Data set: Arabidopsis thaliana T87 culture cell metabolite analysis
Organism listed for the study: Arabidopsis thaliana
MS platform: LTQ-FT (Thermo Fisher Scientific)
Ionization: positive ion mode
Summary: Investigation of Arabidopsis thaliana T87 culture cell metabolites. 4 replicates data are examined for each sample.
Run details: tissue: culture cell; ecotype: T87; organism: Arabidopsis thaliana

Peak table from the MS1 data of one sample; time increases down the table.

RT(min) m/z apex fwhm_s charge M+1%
24.34 1247.537 1.9e4 11 - -
24.36 932.392 2.0e4 24 - -
24.37 954.293 3.0e4 6 - -
24.37 380.192 2.0e4 6 - -
24.39 921.640 4.3e4 10 - -
24.39 1081.332 3.8e4 16 - -
24.39 921.975 3.5e4 8 - -
24.39 901.443 3.0e4 6 - -
24.39 1081.265 2.4e4 12 - -
24.40 1013.875 4.0e4 13 - -
24.40 853.894 3.9e4 17 - -
24.42 1351.175 2.0e4 16 - -
24.43 788.278 3.7e4 8 1 45
24.43 1013.937 2.9e4 5 - -
24.43 644.235 2.1e4 8 - -
24.45 249.206 3.5e4 14 - -
24.45 1009.465 3.3e4 4 2 106
24.45 503.200 1.5e4 9 - -
24.46 1063.380 3.3e4 6 1 71
24.48 473.181 3.2e4 8 - -
24.48 538.217 2.8e4 9 - -
24.48 503.181 2.7e4 8 - -
24.48 341.138 1.9e4 7 - -
24.48 269.114 1.5e4 7 - -
24.49 699.282 1.9e4 8 - -
24.49 252.217 1.7e4 25 - -
24.49 251.594 1.1e4 6 - -
24.51 739.259 3.7e4 9 - -
24.51 699.246 1.9e4 10 - -
24.51 251.596 1.5e4 5 - -
24.51 700.283 1.4e4 6 - -
24.51 269.111 9.6e3 6 - -
24.52 1058.334 3.7e4 8 - -
24.52 1058.207 2.7e4 5 - -
24.55 923.807 3.6e4 10 3 170
24.55 1108.971 2.9e4 6 - -
24.55 1108.369 2.3e4 7 - -
24.55 923.940 9.9e3 5 - -
24.57 735.307 3.6e4 9 - -
24.57 1108.569 3.1e4 6 - -
